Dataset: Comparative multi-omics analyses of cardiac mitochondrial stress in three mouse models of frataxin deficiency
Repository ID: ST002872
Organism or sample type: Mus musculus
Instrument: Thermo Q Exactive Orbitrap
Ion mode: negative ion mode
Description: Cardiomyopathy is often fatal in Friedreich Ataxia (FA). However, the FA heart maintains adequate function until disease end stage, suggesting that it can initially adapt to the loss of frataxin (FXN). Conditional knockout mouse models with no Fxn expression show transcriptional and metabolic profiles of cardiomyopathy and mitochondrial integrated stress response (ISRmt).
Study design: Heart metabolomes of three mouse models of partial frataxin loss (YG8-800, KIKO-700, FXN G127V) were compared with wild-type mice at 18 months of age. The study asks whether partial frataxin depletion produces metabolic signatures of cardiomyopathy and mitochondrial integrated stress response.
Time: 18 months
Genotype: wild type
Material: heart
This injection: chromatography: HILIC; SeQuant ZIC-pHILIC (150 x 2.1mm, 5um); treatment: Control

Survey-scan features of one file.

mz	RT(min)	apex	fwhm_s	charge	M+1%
195.051	11.34	1.3e6	17	-	-
635.143	11.34	3.3e5	10	1	24
117.019	11.36	6.1e5	19	-	-
252.055	11.40	8.8e5	10	1	9
328.058	11.40	6.8e5	16	-	-
321.087	11.40	2.9e5	14	-	-
145.999	11.42	4.3e5	5	-	-
116.072	11.42	3.8e5	28	-	-
315.081	11.46	3.4e6	12	-	-
146.046	11.48	2.6e8	11	1	6
128.035	11.48	1.2e7	11	1	5
102.056	11.48	5.1e6	11	1	4
293.099	11.48	4.4e5	11	1	11
124.007	11.50	6.6e6	5	-	-
147.043	11.50	9.0e5	11	-	-
431.091	11.50	8.3e5	5	1	12
88.040	11.50	5.4e5	12	-	-
293.042	11.50	4.6e5	5	-	-
168.028	11.50	3.8e5	14	-	-
228.049	11.50	3.3e5	16	1	6
126.003	11.50	3.1e5	6	-	-
146.051	11.52	1.9e6	8	-	-
146.093	11.52	6.9e5	10	1	6
316.084	11.52	4.0e5	11	1	16
337.063	11.54	6.7e5	12	-	-
286.060	11.54	5.9e5	11	1	9
89.024	11.56	3.2e6	6	-	-
196.028	11.56	3.2e6	10	1	5
229.083	11.58	5.9e5	11	1	11
272.054	11.60	8.3e5	10	1	9
301.065	11.60	4.7e5	7	1	10
145.014	11.60	4.6e5	29	-	-
112.052	11.62	9.9e5	70	-	-
382.550	11.64	1.8e6	14	2	26
88.004	11.64	8.6e5	17	-	-
766.107	11.64	4.8e5	14	1	27
75.009	11.66	6.7e5	40	-	-
132.025	11.68	4.2e5	7	-	-
88.040	11.70	8.9e5	20	1	4
132.030	11.72	6.6e7	13	1	0
133.033	11.72	3.0e6	13	1	2
287.050	11.72	1.4e6	10	1	8
165.019	11.72	9.0e5	13	1	8
115.004	11.72	7.3e5	14	1	5
78.959	11.75	4.1e5	10	-	-
244.023	11.75	3.9e5	9	-	-
89.024	11.77	3.0e6	10	-	-
110.985	11.77	2.9e6	10	1	1
109.004	11.77	2.6e6	208	-	-
188.962	11.77	9.4e5	10	-	-
266.005	11.77	3.9e5	10	-	-
266.940	11.79	5.6e5	13	-	-
231.062	11.79	3.6e5	10	1	9
188.056	11.85	5.1e5	9	1	8
273.038	11.87	5.0e6	10	1	8
239.077	11.87	4.7e6	12	1	9
179.056	11.87	3.0e6	12	1	6
215.033	11.89	1.2e6	6	1	6
161.045	11.89	5.1e5	10	1	7
194.906	11.89	3.6e5	15	-	-
324.087	11.94	3.8e5	8	1	11
204.051	11.94	3.8e5	9	1	6
382.101	11.94	2.9e5	9	1	16
248.984	11.96	1.2e6	8	-	-
200.056	11.96	5.8e5	10	1	8
326.961	11.96	5.0e5	6	-	-
212.963	11.96	3.0e5	9	-	-
105.019	11.96	3.0e5	30	-	-
155.002	11.98	9.5e5	18	-	-
140.012	12.02	2.8e6	14	-	-
402.987	12.02	1.7e6	11	1	9
365.002	12.02	3.8e5	14	1	8
312.026	12.02	3.1e5	13	-	-
270.932	12.04	7.7e5	13	-	-
175.025	12.04	4.4e5	14	1	7
253.009	12.04	4.0e5	18	-	-
78.959	12.04	3.2e5	21	-	-
384.976	12.04	3.1e5	11	1	8
171.006	12.06	3.4e7	11	1	3
343.020	12.06	2.2e7	9	1	7
515.033	12.06	1.2e6	7	1	10
229.012	12.06	8.6e5	13	1	5
401.026	12.06	5.4e5	9	1	10
537.016	12.06	3.5e5	10	1	13
363.033	12.13	2.6e6	16	1	10
558.064	12.13	2.1e6	11	1	17
346.055	12.13	1.9e6	10	1	10
381.044	12.13	1.3e6	16	1	10
75.009	12.13	6.6e5	30	-	-
174.041	12.17	1.0e7	9	1	7
88.004	12.17	9.1e5	55	-	-
182.013	12.17	3.4e5	10	-	-
131.035	12.17	3.3e5	23	-	-
495.042	12.21	3.6e5	13	1	14
291.083	12.23	7.3e5	10	1	10
89.024	12.25	2.8e6	16	-	-
210.028	12.25	1.9e6	9	1	5
218.030	12.25	3.5e5	49	-	-
323.028	12.27	2.4e6	11	1	10
111.009	12.27	4.5e5	11	-	-
303.033	12.29	1.3e6	10	1	8
515.055	12.29	5.3e5	10	1	14
426.022	12.33	3.2e7	12	1	11
191.020	12.33	7.2e6	20	1	7
129.019	12.33	3.6e6	21	1	7
209.030	12.33	2.3e6	20	1	7
853.051	12.33	1.2e6	11	1	28
401.057	12.33	1.2e6	15	1	13
383.047	12.33	8.4e5	16	1	15
87.009	12.33	7.8e5	208	1	4
419.068	12.33	6.0e5	16	1	16
298.024	12.33	6.0e5	11	1	8
316.034	12.33	4.4e5	12	1	11
111.009	12.35	5.2e5	5	-	-
165.040	12.35	3.3e5	17	-	-
124.007	12.37	2.6e7	5	-	-
146.046	12.37	4.6e6	5	-	-
145.062	12.37	3.9e6	5	-	-
346.056	12.37	3.4e6	5	1	10
126.003	12.37	1.1e6	6	-	-
243.027	12.37	9.8e5	11	1	7
135.030	12.37	9.8e5	24	1	5
168.005	12.37	9.2e5	5	-	-
132.030	12.37	8.9e5	5	-	-
239.034	12.37	7.5e5	12	1	6
551.037	12.37	4.5e5	10	-	-
270.102	12.37	4.4e5	71	1	9
130.087	12.37	3.3e5	358	-	-
448.004	12.42	5.2e5	17	-	-
606.074	12.44	4.6e6	14	1	20
445.053	12.46	8.8e5	11	1	14
302.533	12.46	3.1e5	11	-	-
151.015	12.50	1.3e6	56	-	-
224.023	12.54	1.8e7	11	1	6
96.969	12.54	6.3e6	5	-	-
523.999	12.54	6.4e5	11	-	-
124.007	12.56	2.8e6	7	-	-
347.040	12.56	2.0e6	11	1	10
307.007	12.56	3.1e5	28	-	-
96.969	12.58	2.4e7	4	-	-
322.000	12.58	1.7e6	7	1	7
78.959	12.58	1.0e6	5	-	-
445.017	12.58	5.6e5	10	1	15
229.012	12.58	3.4e5	11	1	6
268.983	12.60	4.0e5	6	-	-
73.029	12.62	9.7e5	12	1	3
178.973	12.62	3.8e5	46	-	-
117.019	12.64	4.2e7	10	1	4
96.970	12.64	3.3e7	10	-	-
147.030	12.64	8.6e6	15	1	5
75.009	12.64	6.7e5	6	-	-
99.009	12.64	6.5e5	16	-	-
174.947	12.64	6.0e5	21	-	-
322.044	12.64	4.6e5	11	1	9
214.996	12.64	4.5e5	9	-	-
194.946	12.66	3.3e7	15	1	0
176.936	12.66	1.0e7	14	-	-
292.923	12.66	8.6e6	18	1	1
78.959	12.66	2.0e6	6	-	-
512.822	12.66	1.3e6	14	1	5
390.900	12.66	1.1e6	18	-	-
414.846	12.66	9.2e5	14	1	5
112.052	12.66	6.8e5	35	-	-
98.974	12.66	3.6e5	15	-	-
488.877	12.66	3.4e5	14	-	-
610.799	12.70	3.2e5	18	-	-
288.997	12.73	4.1e5	26	-	-
259.022	12.75	3.8e6	20	1	6
356.999	12.77	2.1e6	19	1	8
412.882	12.77	6.0e5	37	-	-
135.945	12.81	4.4e5	25	1	4
105.019	12.81	3.0e5	81	-	-
96.970	12.85	1.8e7	17	-	-
155.002	12.85	8.0e5	13	-	-
196.895	12.87	1.5e6	27	-	-
89.024	12.92	2.8e6	17	-	-
207.015	12.92	3.6e5	26	1	8
334.880	12.96	4.4e5	31	1	5
314.905	12.98	5.8e5	41	-	-
254.913	12.98	5.5e5	18	-	-
145.014	13.05	4.6e6	10	1	6
101.024	13.05	1.4e6	16	1	5
155.002	13.05	8.1e5	13	-	-
216.928	13.07	4.6e5	41	-	-
88.004	13.11	9.5e5	36	-	-
75.009	13.11	6.9e5	33	-	-
133.014	13.18	1.0e8	6	-	-
89.024	13.18	2.3e6	6	-	-
75.009	13.22	7.1e5	15	-	-
230.991	13.22	6.5e5	15	1	7
129.019	13.22	5.3e5	9	-	-
252.973	13.22	3.1e5	10	-	-
133.014	13.24	1.4e8	8	1	5
275.022	13.24	3.1e6	9	1	8
128.035	13.24	1.3e6	104	-	-
274.025	13.24	7.9e5	9	-	-
116.072	13.24	3.8e5	114	-	-
308.992	13.26	1.1e6	9	1	9
386.969	13.26	3.9e5	9	1	13
168.991	13.28	3.5e5	15	-	-
132.975	13.28	3.4e5	14	-	-
88.040	13.30	3.1e5	109	-	-
362.051	13.33	1.7e6	11	1	10
356.999	13.39	1.1e6	13	1	7
519.052	13.39	4.6e5	9	1	14
115.004	13.41	9.7e6	19	1	4
259.022	13.41	6.5e6	11	1	7
71.014	13.41	4.2e5	20	-	-
565.048	13.43	4.1e6	13	1	18
263.475	13.43	1.4e6	14	2	22
201.025	13.43	4.8e5	24	1	12
78.959	13.43	4.8e5	21	-	-
505.988	13.45	1.2e7	15	1	12
89.024	13.45	2.5e6	19	-	-
426.022	13.45	1.6e6	16	1	10
293.486	13.45	9.1e5	14	2	25
587.979	13.45	7.0e5	15	1	26
252.491	13.45	3.2e5	14	-	-
105.019	13.47	3.5e5	41	-	-
527.971	13.51	2.9e5	20	-	-
116.072	13.55	3.3e5	279	-	-
402.995	13.58	3.6e6	11	1	10
742.068	13.58	6.8e5	13	1	25
147.030	13.62	6.4e5	292	-	-
151.015	13.64	1.2e6	214	-	-
155.002	13.66	8.3e5	12	-	-
207.015	13.68	5.5e6	18	1	7
135.030	13.70	1.2e7	24	1	5
89.024	13.79	2.2e6	18	-	-
155.002	13.83	8.5e5	16	-	-
611.144	13.90	2.8e6	12	1	24
305.069	13.90	2.1e6	13	2	24
195.992	13.94	5.8e5	12	1	4
89.024	14.01	2.1e6	8	-	-
154.975	14.01	3.6e5	16	-	-
184.986	14.03	4.3e6	18	1	3
96.970	14.03	1.8e6	58	-	-
155.002	14.03	8.3e5	5	-	-
262.963	14.03	3.9e5	24	-	-
370.979	14.03	3.2e5	11	-	-
226.942	14.03	3.2e5	17	-	-
209.030	14.16	5.3e5	28	1	7
155.002	14.18	8.1e5	36	-	-
174.947	14.18	4.0e5	28	-	-
89.024	14.23	2.1e6	7	-	-
665.069	14.25	8.0e5	15	1	19
332.031	14.27	1.2e6	15	2	21
124.007	14.29	5.6e5	13	-	-
194.906	14.31	6.4e5	50	-	-
289.068	14.36	2.7e6	12	1	10
271.057	14.36	5.9e5	12	1	11
178.973	14.36	3.2e5	84	-	-
205.035	14.43	5.7e5	15	1	8
89.024	14.45	1.9e6	8	-	-
88.988	14.45	9.2e5	13	1	3
457.050	14.45	4.4e5	9	1	14
535.084	14.47	6.0e5	16	2	41
387.035	14.47	3.4e5	11	1	9
166.975	14.51	3.5e6	12	1	3
96.960	14.51	2.2e6	7	-	-
244.952	14.51	7.4e5	15	-	-
334.958	14.51	6.6e5	9	1	7
78.959	14.54	4.4e5	15	-	-
264.942	14.56	3.5e6	9	1	3
176.926	14.56	3.6e5	9	-	-
96.960	14.58	3.4e6	9	-	-
366.026	14.58	1.2e6	13	1	8
182.509	14.58	3.9e5	12	-	-
194.927	14.60	3.8e6	8	-	-
442.017	14.60	7.7e5	19	1	11
196.923	14.60	3.6e5	8	-	-
174.937	14.62	9.8e5	11	-	-
270.925	14.65	5.1e5	12	-	-
204.999	14.65	4.5e5	25	-	-
336.016	14.69	3.3e5	15	1	9
174.947	14.76	3.1e5	12	-	-
89.024	14.87	2.1e6	10	-	-
372.971	14.91	4.2e5	22	-	-
191.010	14.91	3.2e5	12	1	9
338.989	14.95	3.6e6	17	1	7
191.020	14.97	6.7e7	20	1	7
89.024	14.97	2.2e6	7	-	-
111.009	14.97	1.9e6	25	1	6
155.002	14.97	8.4e5	82	-	-
87.009	14.97	6.5e5	187	1	4
294.993	15.00	8.4e5	21	-	-
75.009	15.00	6.8e5	47	-	-
129.019	15.06	1.9e6	16	1	6
173.009	15.08	4.5e6	13	1	7
89.024	15.13	2.0e6	8	-	-
96.970	15.13	8.8e5	105	-	-
145.098	15.13	4.4e5	5	-	-
145.098	15.33	3.5e6	17	1	7
422.088	15.37	8.6e5	12	1	14
230.530	15.41	6.5e5	12	2	16
462.067	15.41	5.1e5	12	1	15
89.024	15.50	2.1e6	17	-	-
116.983	15.61	3.4e5	28	-	-
255.107	15.77	3.4e5	20	1	9
173.104	15.79	3.2e6	18	1	7
109.004	15.83	1.4e6	19	-	-
88.004	15.85	8.6e5	19	-	-
155.002	16.12	8.1e5	7	-	-
124.007	16.12	3.0e5	25	-	-
155.002	16.35	7.9e5	15	-	-
124.007	16.46	5.1e6	5	-	-
146.046	16.46	1.3e6	5	-	-
145.062	16.46	6.1e5	5	-	-
132.030	16.46	3.9e5	5	-	-
88.040	16.46	3.8e5	181	-	-
346.056	16.46	3.6e5	5	-	-
149.994	16.50	2.4e6	119	-	-
155.002	16.52	8.1e5	20	-	-
272.883	16.64	6.5e5	42	-	-
194.906	16.68	4.2e6	75	-	-
195.906	16.68	6.8e5	78	1	7
134.895	16.68	3.6e5	65	-	-
155.002	16.79	8.0e5	8	-	-
89.024	16.95	1.9e6	21	-	-
115.040	16.95	3.0e5	175	-	-
88.004	16.97	8.8e5	127	-	-
155.002	16.97	8.3e5	13	-	-
89.024	17.08	1.8e6	8	-	-
89.024	17.22	1.9e6	7	-	-
116.929	17.31	2.0e6	89	-	-
89.024	17.31	1.9e6	16	-	-
124.040	17.47	3.0e5	171	1	8
124.007	17.60	8.0e5	5	-	-
99.006	17.74	3.8e5	93	-	-
179.014	17.76	1.2e6	150	-	-
89.024	17.80	1.8e6	16	-	-
172.958	17.85	3.6e5	152	-	-
89.024	17.89	1.9e6	7	-	-
155.002	17.92	8.1e5	38	-	-
221.025	17.94	1.5e6	154	1	7
141.017	17.96	5.8e6	93	1	5
75.009	18.01	9.4e5	138	1	2
98.025	18.03	1.1e6	4	-	-
133.014	18.07	3.1e5	12	1	4
92.011	18.14	2.9e5	21	-	-
83.025	18.21	1.3e6	18	-	-
98.025	18.44	1.6e6	33	-	-
146.966	18.58	1.5e6	19	-	-
221.025	18.58	1.1e6	16	1	7
179.014	18.58	5.6e5	16	-	-
155.002	18.58	5.1e5	19	-	-
96.970	18.58	4.8e5	29	-	-
112.052	18.60	6.5e5	31	-	-
92.025	18.62	6.7e5	5	-	-
98.025	18.71	5.2e6	8	-	-
106.041	18.71	5.1e6	9	1	5
109.041	18.71	4.1e6	9	-	-
75.009	18.71	3.1e6	8	-	-
122.036	18.71	2.1e6	9	-	-
114.020	18.71	1.9e6	9	-	-
136.052	18.71	1.9e6	9	-	-
134.036	18.71	1.7e6	9	-	-
148.052	18.71	1.3e6	9	-	-
121.041	18.71	1.2e6	9	-	-
124.052	18.71	9.5e5	9	-	-
92.025	18.71	8.9e5	6	-	-
139.051	18.71	7.7e5	9	-	-
164.047	18.71	7.1e5	9	-	-
119.025	18.71	6.6e5	6	1	6
123.056	18.71	5.8e5	5	-	-
132.057	18.71	5.4e5	11	-	-
145.052	18.71	5.2e5	9	-	-
166.062	18.71	4.9e5	9	-	-
107.036	18.71	4.9e5	5	-	-
120.057	18.71	4.9e5	9	-	-
150.067	18.71	4.9e5	9	-	-
135.020	18.71	4.8e5	6	-	-
163.062	18.71	4.8e5	9	-	-
105.046	18.71	4.8e5	5	-	-
130.041	18.71	4.5e5	9	-	-
118.041	18.71	4.5e5	9	-	-
149.047	18.71	4.4e5	9	-	-
175.062	18.71	4.2e5	9	-	-
154.062	18.71	4.1e5	9	-	-
146.036	18.71	3.9e5	9	-	-
116.025	18.71	3.8e5	5	-	-
151.051	18.71	3.8e5	9	-	-
161.047	18.71	3.5e5	9	-	-
138.067	18.71	3.5e5	9	-	-
131.036	18.71	3.4e5	8	-	-
191.057	18.71	3.0e5	9	-	-
115.004	18.71	3.0e5	8	-	-
83.025	18.73	5.0e6	8	-	-
96.009	18.73	1.0e6	9	-	-
98.025	18.82	7.7e6	5	-	-
75.009	18.82	4.5e6	15	1	3
117.019	18.82	3.7e6	28	1	4
133.014	18.82	2.7e6	18	1	3
84.009	18.82	2.3e6	23	1	4
103.004	18.82	1.7e6	27	1	4
72.993	18.82	1.4e6	33	1	2
130.014	18.82	8.2e5	23	-	-
88.988	18.82	4.8e5	23	-	-
115.004	18.82	4.6e5	23	-	-
103.999	18.82	4.6e5	22	-	-
